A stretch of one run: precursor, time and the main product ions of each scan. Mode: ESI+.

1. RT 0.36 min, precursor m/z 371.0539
(59.0621,0.09); (116.9622,0.41); (129.0493,0.05); (195.0268,0.80); (268.2499,0.72); (271.0334,0.40); (280.2051,0.14); (280.2216,0.07)
(297.2459,0.16); (298.2250,0.30); (317.0423,1.00); (328.9865,0.07); (336.9957,0.07); (337.0516,0.30)

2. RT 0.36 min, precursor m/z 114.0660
(55.0546,0.02); (69.0681,0.01); (79.0563,0.04); (86.0685,0.11); (96.9178,0.01); (114.0621,1.00)

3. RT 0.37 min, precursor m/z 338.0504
(71.0391,0.04); (88.0629,0.08); (112.8993,0.05); (114.8966,0.10); (177.0419,0.33); (177.0609,0.06); (179.0354,0.04); (206.0863,0.09)
(219.0950,0.12); (221.1058,0.11); (265.1004,1.00); (266.1020,0.28); (266.1146,0.31); (293.0908,0.52); (293.1079,0.21)

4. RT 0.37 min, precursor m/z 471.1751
(82.9476,0.04); (96.9211,0.07); (112.8974,0.33); (114.8953,0.24); (116.8924,0.05); (150.9736,0.14); (150.9915,0.05); (166.9492,0.16)
(186.9926,0.12); (246.9507,0.17); (268.9973,0.04); (272.8256,0.08); (290.7668,0.16); (299.1349,0.08); (306.7500,0.07); (306.9100,0.11)
(306.9404,0.07); (307.0479,0.20); (310.1345,0.04); (321.1794,0.04); (325.1262,0.12); (328.7930,0.07); (328.9811,0.10); (336.9133,0.04)
(338.9180,0.05); (354.7078,0.04); (371.1572,0.07); (373.1688,0.11); (388.7457,0.09); (388.9381,0.07); (389.0091,0.05); (389.0640,0.05)
(389.0898,0.05); (389.1862,0.04); (435.0510,0.05); (471.1728,1.00)

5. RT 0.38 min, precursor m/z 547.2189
(120.9662,0.10); (136.9396,0.53); (186.9960,0.04); (202.9689,0.38); (218.9429,0.40); (268.9981,0.04); (284.9719,0.87); (300.9465,1.00)
(366.9745,0.12); (382.9478,0.39); (448.9793,0.40); (464.9536,0.67); (530.2125,0.05); (547.2164,0.05)

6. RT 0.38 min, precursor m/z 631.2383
(112.8967,0.19); (114.8935,0.12); (136.9395,0.20); (138.9386,0.24); (202.9719,0.15); (204.9655,0.12); (218.9417,0.16); (220.9411,0.24)
(268.9987,0.12); (270.8301,0.09); (276.9023,0.08); (284.9722,0.43); (286.9702,0.32); (292.8731,0.25); (294.8721,0.25); (299.1388,0.41)
(300.9466,0.24); (302.9443,0.80); (316.9262,0.06); (366.9745,0.08); (368.9753,0.09); (384.9470,0.16); (448.9786,0.28); (450.8070,0.17)
(450.9735,0.30); (464.9598,0.07); (466.9514,1.00); (512.2088,0.08); (513.2094,0.11); (530.9903,0.11); (532.8099,0.16); (532.9828,0.24)
(548.9569,0.56); (570.9152,0.07); (613.2311,0.16); (631.2422,0.77)

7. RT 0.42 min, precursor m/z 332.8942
(136.9406,1.00); (234.9171,0.74); (332.8929,0.17)

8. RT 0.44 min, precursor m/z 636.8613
(112.8965,0.37); (136.9390,0.33); (176.8845,0.07); (178.8731,0.06); (202.9720,0.09); (218.9407,0.28); (234.9201,0.21); (270.8477,0.06)
(276.8986,0.49); (284.9721,0.09); (291.9477,0.06); (292.8741,0.68); (294.8796,0.09); (299.0096,0.06); (300.9547,0.18); (308.8428,0.07)
(316.9218,0.38); (332.8969,0.15); (334.9004,0.07); (374.8742,0.09); (438.9500,0.06); (440.7585,0.06); (440.8949,0.06); (440.9137,0.09)
(456.8836,0.34); (456.9066,0.09); (472.8510,0.57); (498.8604,0.10); (538.8653,0.06); (538.8976,0.40); (538.9445,0.06); (544.9141,0.06)
(554.8436,0.13); (554.8625,0.15); (554.9523,0.07); (636.8621,1.00)

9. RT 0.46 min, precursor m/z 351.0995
(104.9923,0.11); (112.8952,0.09); (154.9365,0.02); (186.9989,0.30); (252.9083,0.03); (252.9235,0.04); (268.9960,0.33); (269.0482,0.18)
(269.1168,0.04); (306.2043,0.04); (317.0540,0.04); (351.0996,1.00)

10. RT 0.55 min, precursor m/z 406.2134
(69.0356,0.04); (105.0701,0.22); (106.0733,0.12); (115.1264,0.04); (121.0648,0.16); (122.0673,0.10); (123.0699,0.04); (267.1207,0.04)
(268.1249,0.08); (269.1300,0.09); (284.0198,0.05); (302.0331,0.09); (346.0180,0.82); (389.1840,1.00); (406.2128,0.24)

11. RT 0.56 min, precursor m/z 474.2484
(70.0660,0.01); (88.0770,0.25); (105.0716,0.02); (121.0635,0.01); (267.1237,0.02); (387.1783,0.08); (414.2085,0.17); (474.2452,1.00)

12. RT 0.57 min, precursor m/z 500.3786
(59.0517,0.08); (117.0909,0.09); (175.1323,0.11); (233.1753,0.06); (291.2166,0.05); (401.3471,0.04); (429.3367,0.03); (429.3524,0.02)
(447.3446,0.07); (483.3508,0.57); (500.3737,1.00)

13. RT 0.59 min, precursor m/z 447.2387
(59.0627,0.39); (60.0647,0.06); (105.0721,0.06); (106.0727,0.03); (189.0749,0.02); (195.0362,0.06); (310.1455,0.02); (387.0529,0.02)
(429.3236,0.11); (430.1747,0.02); (430.1992,0.05); (447.2386,1.00)

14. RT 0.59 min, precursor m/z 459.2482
(59.0635,0.44); (73.0782,0.03); (195.0356,0.04); (256.9516,0.05); (338.9607,0.15); (338.9775,0.18); (459.2457,1.00)

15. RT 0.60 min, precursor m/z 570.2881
(116.9674,0.12); (195.0360,0.94); (570.2849,1.00)

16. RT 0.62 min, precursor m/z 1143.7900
(376.2591,0.56); (393.2860,1.00); (751.5096,0.31); (768.5349,0.77); (1143.7843,0.19)

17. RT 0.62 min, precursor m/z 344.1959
(59.0633,1.00); (85.0294,0.06); (98.9836,0.05); (115.0562,0.05); (135.0448,0.05); (201.0544,0.44); (215.0209,0.06); (241.2335,0.05)
(251.0009,0.05); (251.0446,0.04); (286.1445,0.83); (327.0112,0.06); (327.0794,0.50); (327.1964,0.05); (344.1968,0.81)

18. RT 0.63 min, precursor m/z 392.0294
(85.0253,0.12); (149.0244,0.14); (149.0354,0.06); (149.1233,0.06); (195.0341,0.10); (271.9314,0.17); (271.9536,0.04); (288.0554,0.17)
(320.9176,0.09); (332.0467,0.34); (375.2454,0.18); (375.2606,0.13); (376.2613,1.00)

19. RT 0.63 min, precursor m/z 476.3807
(100.1129,0.12); (376.2589,0.29); (377.2631,1.00)

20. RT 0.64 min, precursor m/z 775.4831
(398.2409,0.55); (399.2447,1.00); (400.2477,0.55); (775.4836,0.56)

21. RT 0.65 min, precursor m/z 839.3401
(376.2569,0.10); (377.2634,0.05); (425.1336,0.24); (453.1671,1.00); (463.3167,0.19); (463.3340,0.24); (464.3327,0.42)

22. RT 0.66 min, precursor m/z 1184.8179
(434.3113,1.00); (809.5597,0.31); (1184.8156,0.14)

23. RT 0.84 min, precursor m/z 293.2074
(123.0417,0.09); (146.8702,0.76); (148.8886,0.32); (158.9999,0.10); (194.1713,0.11); (232.9818,1.00); (237.1123,0.12); (250.9945,0.12)
(256.9688,0.17); (275.1945,0.09)

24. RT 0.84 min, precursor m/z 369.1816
(83.0515,0.14); (175.0097,0.05); (257.0593,0.27); (309.1315,0.05); (313.1226,1.00)

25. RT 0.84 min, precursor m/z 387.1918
(83.0508,0.05); (175.0171,0.30); (227.0467,0.04); (231.0742,0.04); (258.0638,0.04); (275.0694,0.08); (313.1163,0.25); (314.1230,0.69)
(331.1315,0.82); (370.1860,1.00); (387.1969,0.98)

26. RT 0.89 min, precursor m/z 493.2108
(59.0618,0.07); (165.0348,0.08); (175.0161,0.08); (195.0388,0.11); (227.0445,0.08); (275.0706,0.07); (331.1306,0.23); (364.1673,0.06)
(377.0958,0.05); (387.1949,0.07); (395.1043,0.48); (414.8524,0.12); (432.9469,0.11); (433.0390,0.14); (433.1489,0.20); (433.1684,0.15)
(451.1652,1.00); (476.3117,0.38); (476.3445,0.06); (493.2153,0.85)

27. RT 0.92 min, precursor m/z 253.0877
(59.0627,0.44); (88.9372,0.05); (116.9681,0.86); (134.9784,0.06); (195.0369,1.00); (253.0881,0.14)

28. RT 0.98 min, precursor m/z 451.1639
(59.0639,0.02); (83.0500,0.02); (117.0111,0.02); (119.0920,0.04); (120.0869,0.02); (135.0178,0.02); (147.0282,0.04); (165.0345,0.03)
(175.0165,0.07); (181.0301,0.03); (195.0349,0.02); (214.9532,0.02); (231.0861,0.04); (275.0725,0.02); (275.0892,0.03); (321.0588,0.02)
(331.1284,0.31); (331.1741,0.02); (339.0383,0.02); (377.0797,0.10); (377.0972,0.06); (387.1913,0.08); (387.2029,0.05); (390.9579,0.02)
(390.9845,0.04); (395.1045,0.43); (433.1500,0.20); (434.1832,0.05); (451.1643,1.00)

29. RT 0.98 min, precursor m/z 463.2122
(59.0633,0.23); (88.0773,0.02); (239.1322,0.01); (296.8555,0.01); (340.8611,0.01); (342.9436,0.02); (376.2599,0.09); (381.1308,0.02)
(403.1328,0.04); (445.3158,0.01); (463.2133,1.00)

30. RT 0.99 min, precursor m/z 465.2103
(59.0621,0.19); (195.0387,0.11); (256.9682,0.02); (336.2776,0.01); (349.0932,0.08); (359.2910,0.01); (361.2345,0.02); (361.2581,0.03)
(385.2914,0.11); (385.3122,0.09); (404.9931,0.09); (405.0338,0.03); (405.1591,0.11); (429.3113,0.01); (429.3434,0.10); (447.3437,0.09)
(448.1974,0.01); (448.3342,0.02); (465.2131,1.00)

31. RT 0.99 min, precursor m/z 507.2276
(116.9685,0.11); (195.0351,1.00); (275.0768,0.08); (331.1379,0.13); (338.0645,0.06); (339.2489,0.07); (395.0928,0.22); (420.9380,0.07)
(433.1535,0.22); (447.1448,0.07); (451.1569,0.51); (451.1939,0.07); (507.2346,0.34)

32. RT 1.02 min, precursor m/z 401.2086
(59.0635,1.00); (88.0764,0.31); (89.0819,0.11); (149.0269,0.32); (214.9409,0.12); (214.9579,0.15); (240.1406,0.29); (240.2293,0.43)
(256.9706,0.08); (280.9482,0.09); (281.0274,0.13); (289.0623,0.07); (289.0787,0.04); (296.9539,0.72); (314.9597,0.09); (340.9630,0.24)
(341.0477,0.15); (341.0776,0.10); (341.1989,0.15); (356.1815,0.10); (383.2887,0.05)

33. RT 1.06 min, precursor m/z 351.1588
(193.0667,0.62); (215.0713,0.07); (231.0798,0.14); (232.9852,0.07); (233.0563,0.16); (259.0847,0.12); (277.0849,1.00); (334.2701,0.11)

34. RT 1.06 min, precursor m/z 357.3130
(59.0641,1.00); (195.0390,0.12); (195.9233,0.08); (195.9787,0.08); (254.9926,0.12); (256.9616,0.06); (338.9750,0.07); (340.1732,0.14)
(340.3614,0.18); (357.3121,0.57)

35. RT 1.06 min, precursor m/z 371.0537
(59.0624,1.00); (116.9698,0.05); (175.0162,0.05); (195.0371,0.08); (268.2583,0.22); (315.1342,0.06); (371.0528,0.08)

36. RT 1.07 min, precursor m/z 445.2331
(59.0619,0.82); (191.0158,0.30); (195.0380,1.00); (220.9728,0.32); (265.1481,0.70); (265.1599,0.52); (296.9774,0.25); (325.1829,0.52)
(365.3600,0.27)

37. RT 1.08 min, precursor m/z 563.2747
(59.0628,0.23); (503.2975,0.19); (503.3317,0.02); (563.2762,1.00)

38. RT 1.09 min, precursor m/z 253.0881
(59.0628,0.35); (116.9679,0.68); (134.9772,0.05); (195.0356,1.00); (253.0876,0.10)

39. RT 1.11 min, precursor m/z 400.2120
(88.0766,1.00); (199.0720,0.04); (200.0789,0.05); (257.9664,0.07); (338.9715,0.08); (339.9698,0.12); (339.9971,0.05); (340.1533,0.05)
(400.2141,0.53)

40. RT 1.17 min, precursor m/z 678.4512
(133.0865,0.09); (177.1067,0.04); (184.0698,0.07); (274.2878,0.08); (398.2490,0.06); (559.1870,0.04); (572.2802,0.02); (598.4808,0.04)
(617.1472,0.18); (618.1381,0.08); (618.1627,0.44); (618.1893,0.42); (618.2203,0.12); (669.9180,0.06); (669.9335,0.02); (678.4545,1.00)

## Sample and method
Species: Homo sapiens
Time: about 3 weeks, before tenth ECT
Material: blood plasma
Treatment: electroconvulsive therapy
Method: QTOF positive mode
Clinical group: treatment-resistant depression
Study: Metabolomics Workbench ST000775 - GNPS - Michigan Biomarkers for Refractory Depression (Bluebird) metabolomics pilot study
